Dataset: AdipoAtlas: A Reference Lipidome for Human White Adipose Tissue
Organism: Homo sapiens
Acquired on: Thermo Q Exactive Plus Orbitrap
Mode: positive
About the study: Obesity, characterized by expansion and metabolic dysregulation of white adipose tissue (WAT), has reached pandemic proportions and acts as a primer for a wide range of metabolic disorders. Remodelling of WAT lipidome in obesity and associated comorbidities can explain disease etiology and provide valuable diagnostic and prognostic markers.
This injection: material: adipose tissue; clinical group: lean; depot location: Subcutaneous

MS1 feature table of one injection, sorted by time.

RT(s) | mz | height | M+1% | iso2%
130 | 522.339 | 1.8e6 | 17 | -
130 | 810.549 | 1.3e6 | - | -
130 | 541.262 | 1.0e6 | 23 | -
130 | 526.292 | 7.1e5 | - | -
130 | 572.432 | 4.6e5 | - | -
130 | 355.722 | 3.4e5 | - | -
131 | 163.098 | 1.8e6 | 10 | -
131 | 242.175 | 3.7e5 | - | -
132 | 543.361 | 1.7e6 | - | -
132 | 571.429 | 1.4e6 | 65 | -
132 | 192.124 | 7.5e5 | - | -
132 | 536.372 | 1.4e6 | - | -
132 | 227.125 | 4.0e5 | - | -
132 | 371.233 | 3.2e5 | - | -
132 | 167.093 | 3.0e5 | - | -
132 | 500.863 | 2.9e5 | - | -
132 | 693.409 | 2.5e5 | - | -
133 | 355.220 | 8.4e5 | - | -
133 | 280.520 | 4.8e5 | - | -
133 | 593.406 | 4.4e5 | 27 | -
133 | 534.858 | 3.5e5 | 26 | -
133 | 362.759 | 3.1e5 | - | -
133 | 229.012 | 2.4e5 | - | -
133 | 229.050 | 2.4e5 | - | -
134 | 246.243 | 2.4e6 | 15 | -
134 | 419.775 | 1.1e6 | 52 | -
134 | 847.581 | 4.1e5 | - | -
134 | 873.601 | 2.6e5 | - | -
134 | 500.361 | 4.0e5 | - | -
135 | 578.884 | 1.1e6 | - | -
135 | 536.874 | 6.5e5 | 47 | -
135 | 570.421 | 5.2e5 | 68 | -
135 | 860.594 | 4.2e5 | 118 | -
135 | 280.186 | 8.3e5 | - | -
135 | 534.356 | 4.1e5 | - | -
135 | 199.097 | 3.1e5 | - | -
136 | 163.133 | 3.3e5 | - | -
136 | 156.102 | 3.1e5 | - | -
137 | 529.382 | 4.2e5 | 56 | -
137 | 578.382 | 1.3e6 | - | -
137 | 557.414 | 1.1e6 | 63 | -
137 | 192.125 | 8.2e5 | - | -
137 | 165.077 | 6.0e5 | - | -
137 | 167.093 | 5.3e5 | - | -
137 | 168.113 | 4.2e5 | - | -
137 | 175.098 | 4.2e5 | - | -
137 | 202.109 | 2.9e5 | - | -
137 | 164.118 | 2.5e5 | - | -
138 | 546.374 | 1.5e6 | 53 | -
138 | 304.264 | 6.1e5 | - | -
138 | 353.232 | 3.2e5 | - | -
139 | 312.202 | 4.3e5 | - | -
140 | 506.317 | 3.2e5 | - | -
140 | 202.107 | 2.8e5 | - | -
140 | 490.374 | 2.5e5 | - | -
141 | 372.451 | 3.0e5 | - | -
141 | 514.323 | 2.8e5 | - | -
142 | 260.165 | 5.6e5 | - | -
142 | 455.260 | 5.0e5 | - | -
142 | 628.427 | 4.0e5 | 67 | -
142 | 325.697 | 3.2e5 | - | -
142 | 317.143 | 2.2e6 | - | -
142 | 464.358 | 1.0e6 | 25 | -
142 | 566.378 | 5.7e5 | - | -
142 | 327.171 | 4.8e5 | - | -
142 | 620.349 | 2.9e5 | - | -
143 | 469.314 | 3.0e5 | - | -
143 | 316.180 | 7.7e5 | 36 | -
143 | 572.401 | 3.5e5 | 70 | -
144 | 335.685 | 1.1e6 | 31 | -
144 | 296.165 | 4.7e5 | - | -
144 | 193.126 | 3.4e5 | - | -
144 | 236.132 | 2.9e5 | - | -
144 | 318.147 | 2.6e5 | - | -
144 | 163.969 | 2.3e5 | - | -
145 | 335.154 | 5.1e5 | - | -
146 | 614.411 | 5.3e5 | 78 | -
146 | 167.093 | 5.1e5 | - | -
146 | 350.290 | 4.4e5 | - | -
146 | 653.335 | 2.3e6 | 33 | 9
146 | 593.442 | 2.1e6 | 67 | -
146 | 585.288 | 1.5e6 | 27 | -
146 | 560.328 | 1.2e6 | 27 | -
146 | 579.390 | 9.7e5 | - | -
146 | 578.338 | 9.5e5 | - | -
146 | 441.282 | 7.2e5 | - | -
146 | 555.364 | 6.1e5 | - | -
146 | 669.309 | 5.4e5 | - | -
146 | 592.390 | 4.0e5 | 42 | -
146 | 293.143 | 3.6e5 | - | -
146 | 400.236 | 3.3e5 | - | -
146 | 547.332 | 3.1e5 | - | -
146 | 407.316 | 2.4e5 | - | -
147 | 436.327 | 2.2e6 | 23 | -
147 | 846.578 | 9.1e5 | 87 | -
147 | 165.091 | 3.4e5 | - | -
147 | 435.257 | 3.4e5 | 44 | -
148 | 183.102 | 1.5e6 | 10 | -
148 | 558.385 | 9.8e5 | 66 | -
148 | 592.434 | 5.8e5 | 67 | -
148 | 522.375 | 4.6e5 | - | -
148 | 393.246 | 3.8e5 | 34 | -
148 | 188.093 | 3.5e5 | - | -
148 | 377.233 | 1.9e6 | 8 | -
148 | 882.607 | 4.1e5 | - | -
148 | 214.084 | 3.9e5 | - | -
148 | 241.105 | 2.4e5 | - | -
149 | 163.098 | 2.5e6 | - | -
149 | 579.427 | 1.2e6 | 78 | -
149 | 155.107 | 3.0e5 | - | -
149 | 565.375 | 2.4e6 | 69 | -
149 | 600.396 | 1.5e6 | 53 | -
149 | 833.064 | 1.2e6 | 52 | -
149 | 615.419 | 6.6e5 | 54 | -
149 | 579.892 | 6.2e5 | - | -
149 | 556.369 | 6.2e5 | 57 | -
149 | 736.432 | 5.9e5 | - | -
149 | 368.720 | 4.1e5 | 37 | -
149 | 585.072 | 3.9e5 | - | -
149 | 551.395 | 3.8e5 | 51 | -
149 | 301.118 | 3.6e5 | - | -
149 | 579.342 | 2.7e5 | - | -
149 | 333.145 | 2.6e5 | - | -
149 | 861.597 | 2.5e5 | - | -
150 | 568.388 | 1.2e6 | 57 | -
150 | 377.735 | 5.5e5 | - | -
150 | 394.518 | 3.6e5 | - | -
150 | 567.852 | 2.5e5 | - | -
150 | 150.113 | 8.5e5 | 16 | -
150 | 260.164 | 4.8e5 | - | -
150 | 394.267 | 4.5e5 | 43 | -
150 | 576.063 | 4.1e5 | - | -
150 | 315.816 | 3.4e5 | - | -
150 | 561.053 | 2.5e5 | 101 | -
151 | 601.403 | 1.4e6 | 64 | -
151 | 832.563 | 1.3e6 | - | -
151 | 525.354 | 4.0e5 | 85 | -
151 | 315.615 | 3.6e5 | - | -
151 | 585.407 | 3.6e5 | - | -
151 | 689.437 | 2.8e5 | - | -
151 | 667.424 | 2.7e5 | 101 | -
151 | 382.285 | 2.5e5 | - | -
151 | 896.621 | 2.4e5 | - | -
151 | 156.113 | 2.4e5 | - | -
152 | 212.074 | 1.8e6 | - | -
152 | 167.129 | 1.4e6 | - | -
152 | 190.109 | 1.1e6 | - | -
152 | 194.140 | 9.2e5 | - | -
152 | 161.082 | 8.9e5 | - | -
152 | 177.114 | 8.7e5 | - | -
152 | 179.129 | 8.0e5 | - | -
152 | 206.140 | 7.1e5 | - | -
152 | 167.093 | 6.8e5 | - | -
152 | 165.077 | 6.5e5 | - | -
152 | 179.093 | 5.9e5 | - | -
152 | 219.135 | 5.6e5 | - | -
152 | 175.098 | 4.8e5 | - | -
152 | 233.151 | 4.7e5 | - | -
152 | 202.109 | 4.6e5 | - | -
152 | 181.108 | 4.5e5 | - | -
152 | 196.156 | 4.0e5 | - | -
152 | 158.093 | 3.8e5 | - | -
152 | 220.156 | 3.7e5 | - | -
152 | 191.129 | 3.7e5 | - | -
152 | 164.093 | 3.5e5 | - | -
152 | 164.118 | 3.3e5 | - | -
152 | 218.140 | 3.1e5 | - | -
152 | 193.145 | 2.9e5 | - | -
152 | 243.135 | 2.7e5 | - | -
152 | 152.101 | 2.6e5 | - | -
152 | 258.146 | 2.4e5 | - | -
152 | 203.104 | 2.3e5 | - | -
152 | 529.363 | 2.6e5 | - | -
153 | 260.165 | 4.8e5 | - | -
153 | 244.227 | 3.9e5 | - | -
154 | 184.986 | 3.2e5 | - | -
154 | 391.269 | 3.5e5 | - | -
155 | 413.251 | 2.4e6 | 25 | -
155 | 314.233 | 5.5e5 | - | -
155 | 227.200 | 5.0e5 | 19 | -
156 | 550.343 | 2.6e5 | - | -
156 | 557.377 | 2.6e5 | - | -
157 | 171.026 | 5.7e5 | - | -
157 | 594.415 | 3.7e5 | - | -
157 | 587.889 | 2.2e6 | 12 | -
157 | 319.163 | 3.0e5 | - | -
157 | 638.435 | 2.9e5 | - | -
158 | 208.097 | 4.2e5 | - | -
158 | 499.286 | 4.0e5 | - | -
158 | 529.385 | 3.6e5 | - | -
158 | 380.264 | 3.4e5 | - | -
158 | 602.406 | 3.4e5 | - | -
158 | 891.608 | 2.9e5 | - | -
158 | 904.620 | 2.7e5 | 62 | -
158 | 430.961 | 8.9e5 | 82 | -
158 | 323.723 | 7.7e5 | - | -
158 | 650.440 | 4.4e5 | 76 | -
158 | 636.425 | 3.8e5 | 51 | -
159 | 615.455 | 1.6e6 | 92 | -
159 | 323.472 | 1.0e6 | 48 | -
159 | 398.342 | 7.1e5 | - | -
159 | 161.082 | 6.8e5 | - | -
159 | 175.098 | 4.4e5 | - | -
159 | 164.093 | 4.1e5 | - | -
159 | 150.103 | 4.1e5 | - | -
159 | 883.109 | 3.6e5 | 57 | -
159 | 166.086 | 2.7e5 | - | -
159 | 697.361 | 2.5e6 | - | -
159 | 304.696 | 2.4e6 | 23 | -
159 | 694.412 | 1.8e6 | 16 | -
159 | 338.193 | 1.6e6 | 24 | -
159 | 623.918 | 1.3e6 | - | -
159 | 854.576 | 1.2e6 | 45 | -
159 | 629.314 | 1.0e6 | 25 | -
159 | 622.364 | 1.0e6 | 33 | -
159 | 868.591 | 8.7e5 | 77 | -
159 | 307.174 | 6.5e5 | 33 | -
159 | 876.589 | 6.3e5 | - | -
159 | 580.398 | 6.1e5 | 71 | -
159 | 575.729 | 5.5e5 | - | -
159 | 890.604 | 5.4e5 | 85 | -
159 | 599.748 | 4.5e5 | - | -
159 | 258.979 | 4.5e5 | - | -
159 | 152.071 | 4.4e5 | - | -
159 | 609.091 | 3.9e5 | - | -
159 | 605.357 | 3.8e5 | - | -
159 | 600.416 | 3.7e5 | - | -
159 | 573.372 | 3.3e5 | 64 | -
159 | 544.387 | 3.3e5 | 65 | -
159 | 384.253 | 2.9e5 | - | -
159 | 349.686 | 2.9e5 | - | -
159 | 614.448 | 2.6e5 | 78 | -
159 | 689.939 | 2.5e5 | - | -
159 | 415.259 | 2.4e5 | - | -
160 | 315.687 | 1.1e6 | 30 | -
160 | 315.156 | 6.2e5 | 37 | -
160 | 357.167 | 5.1e5 | 42 | -
160 | 713.335 | 5.0e5 | - | -
160 | 296.183 | 4.6e5 | - | -
160 | 183.088 | 3.6e5 | - | -
160 | 905.122 | 2.9e5 | 57 | -
160 | 637.432 | 6.5e5 | 89 | -
160 | 589.865 | 2.9e5 | - | -
160 | 534.400 | 2.3e5 | - | -
161 | 623.416 | 1.7e6 | 30 | -
161 | 358.199 | 1.0e6 | - | -
161 | 855.077 | 9.7e5 | 55 | -
161 | 590.402 | 8.8e5 | 67 | -
161 | 601.440 | 8.3e5 | 70 | -
161 | 349.184 | 7.8e5 | - | -
161 | 590.902 | 4.1e5 | 48 | -
161 | 422.249 | 3.6e5 | 54 | -
161 | 457.270 | 2.9e5 | - | -
162 | 604.354 | 1.1e6 | - | -
162 | 698.365 | 7.4e5 | - | -
162 | 622.408 | 7.2e5 | 74 | -
162 | 877.090 | 6.6e5 | 54 | -
162 | 280.158 | 4.8e5 | - | -
162 | 360.175 | 3.0e5 | - | -
162 | 416.228 | 2.9e5 | - | -
162 | 270.316 | 2.9e5 | - | -
162 | 288.278 | 2.8e5 | - | -
162 | 219.174 | 2.0e6 | 17 | -
162 | 336.568 | 1.7e6 | - | -
162 | 236.149 | 1.3e6 | - | -
162 | 293.191 | 6.9e5 | 23 | -
162 | 203.139 | 5.5e5 | - | -
162 | 337.237 | 4.6e5 | - | -
162 | 315.615 | 4.2e5 | - | -
162 | 394.267 | 3.6e5 | 72 | -
162 | 365.685 | 3.6e5 | - | -
162 | 315.816 | 3.3e5 | - | -
162 | 672.452 | 3.2e5 | 75 | -
162 | 576.397 | 3.0e5 | - | -
162 | 525.353 | 2.9e5 | 70 | -
162 | 394.316 | 2.8e5 | - | -
162 | 189.114 | 2.6e5 | - | -
163 | 165.114 | 2.6e6 | 8 | -
163 | 178.109 | 1.5e6 | - | -
163 | 192.124 | 1.5e6 | - | -
163 | 180.124 | 9.4e5 | - | -
163 | 155.129 | 8.9e5 | - | -
163 | 204.125 | 8.6e5 | - | -
163 | 179.129 | 7.7e5 | - | -
163 | 169.145 | 7.3e5 | - | -
163 | 152.118 | 7.1e5 | - | -
163 | 504.348 | 6.9e5 | 55 | -
163 | 167.093 | 6.6e5 | - | -
163 | 233.151 | 5.4e5 | - | -
163 | 217.120 | 5.3e5 | - | -
163 | 231.135 | 5.1e5 | - | -
163 | 169.108 | 5.1e5 | - | -
163 | 288.280 | 4.7e5 | - | -
163 | 600.082 | 4.4e5 | - | -
163 | 229.120 | 4.2e5 | - | -
163 | 206.104 | 3.7e5 | - | -
163 | 183.124 | 3.6e5 | - | -
163 | 154.134 | 3.5e5 | - | -
163 | 152.082 | 3.4e5 | - | -
163 | 221.151 | 3.4e5 | - | -
163 | 208.119 | 3.3e5 | - | -
163 | 245.151 | 2.8e5 | - | -
163 | 247.167 | 2.5e5 | - | -
163 | 184.108 | 2.5e5 | - | -
163 | 235.167 | 2.4e5 | - | -
163 | 258.146 | 2.4e5 | - | -
163 | 194.104 | 2.4e5 | - | -
163 | 513.340 | 2.3e5 | - | -
163 | 176.093 | 1.0e6 | - | -
163 | 252.929 | 8.0e5 | - | -
163 | 206.140 | 7.1e5 | - | -
163 | 202.109 | 5.2e5 | - | -
163 | 208.156 | 4.7e5 | - | -
163 | 181.145 | 4.4e5 | - | -
163 | 316.285 | 3.5e5 | - | -
163 | 216.124 | 3.3e5 | - | -
163 | 400.357 | 3.3e5 | - | -
163 | 431.629 | 2.9e5 | - | -
163 | 610.905 | 2.6e5 | - | -
163 | 166.098 | 2.6e5 | - | -
163 | 220.119 | 2.5e5 | - | -
163 | 166.109 | 2.4e5 | - | -
164 | 290.297 | 1.8e6 | - | -
164 | 252.678 | 8.6e5 | 29 | -
164 | 259.180 | 3.5e5 | - | -
164 | 394.518 | 3.2e5 | - | -
164 | 254.175 | 3.1e5 | - | -
164 | 508.385 | 4.8e5 | 32 | -
164 | 591.073 | 3.6e5 | - | -
164 | 390.733 | 2.7e5 | - | -
165 | 289.286 | 3.2e5 | - | -
165 | 314.305 | 2.6e5 | - | -
165 | 270.279 | 1.6e6 | 22 | -
165 | 399.246 | 1.4e6 | 46 | -
165 | 302.305 | 1.1e6 | - | -
165 | 260.165 | 3.5e5 | - | -
166 | 350.269 | 3.5e5 | - | -
166 | 214.084 | 3.3e5 | - | -
166 | 310.272 | 3.1e5 | - | -
166 | 242.175 | 1.9e6 | 36 | -
166 | 362.759 | 1.8e6 | 51 | -
166 | 312.290 | 4.7e5 | - | -
166 | 244.227 | 4.1e5 | - | -
166 | 280.227 | 3.8e5 | - | -
167 | 163.098 | 2.8e6 | - | -
167 | 179.093 | 6.9e5 | - | -
167 | 165.077 | 5.4e5 | - | -
167 | 205.120 | 3.0e5 | - | -
167 | 156.077 | 2.9e5 | - | -
167 | 260.165 | 5.5e5 | - | -
168 | 224.114 | 1.1e6 | 14 | -
168 | 336.902 | 6.9e5 | - | -
168 | 226.015 | 2.5e5 | - | -
168 | 189.994 | 4.0e5 | - | -
168 | 231.021 | 3.8e5 | - | -
168 | 154.984 | 2.7e5 | - | -
168 | 316.212 | 2.4e5 | - | -
169 | 208.005 | 5.5e5 | - | -
169 | 249.031 | 4.9e5 | - | -
170 | 294.185 | 2.7e5 | - | -
171 | 292.248 | 6.5e5 | 19 | -
171 | 480.353 | 9.3e5 | 26 | -
172 | 164.093 | 3.1e5 | - | -
172 | 177.114 | 8.6e5 | - | -
172 | 167.093 | 5.6e5 | - | -
172 | 193.145 | 2.8e5 | - | -
173 | 485.308 | 4.4e5 | 31 | -
173 | 614.757 | 2.6e5 | - | -
175 | 188.093 | 3.6e5 | - | -
175 | 192.113 | 5.8e5 | - | -
175 | 215.104 | 2.6e5 | - | -
176 | 212.118 | 8.7e5 | 16 | -
176 | 214.095 | 3.3e5 | - | -
177 | 334.238 | 6.9e5 | 19 | -
177 | 312.253 | 3.5e5 | - | -
177 | 637.970 | 3.2e5 | - | -
178 | 221.170 | 7.6e5 | - | -
178 | 175.098 | 4.5e5 | - | -
178 | 244.227 | 2.7e5 | - | -
179 | 290.269 | 4.6e5 | 19 | -
179 | 637.468 | 4.4e5 | 29 | -
180 | 284.222 | 5.0e5 | - | -
181 | 318.279 | 8.8e5 | 30 | -
181 | 298.238 | 2.9e5 | - | -
181 | 374.262 | 3.5e5 | - | -
182 | 164.093 | 2.7e5 | - | -
185 | 357.698 | 3.3e5 | - | -
186 | 362.759 | 8.9e5 | 47 | -
186 | 346.707 | 1.2e6 | 36 | -
186 | 242.175 | 1.0e6 | 36 | -
187 | 214.095 | 3.5e5 | - | -
187 | 214.084 | 3.5e5 | - | -
189 | 692.406 | 2.2e6 | 32 | -
189 | 741.388 | 4.8e5 | - | -
189 | 657.366 | 4.1e5 | 29 | -
189 | 738.438 | 3.2e5 | - | -
189 | 697.361 | 3.0e5 | - | -
189 | 208.005 | 3.9e5 | - | -
189 | 380.212 | 3.5e5 | - | -
190 | 379.180 | 2.3e5 | - | -
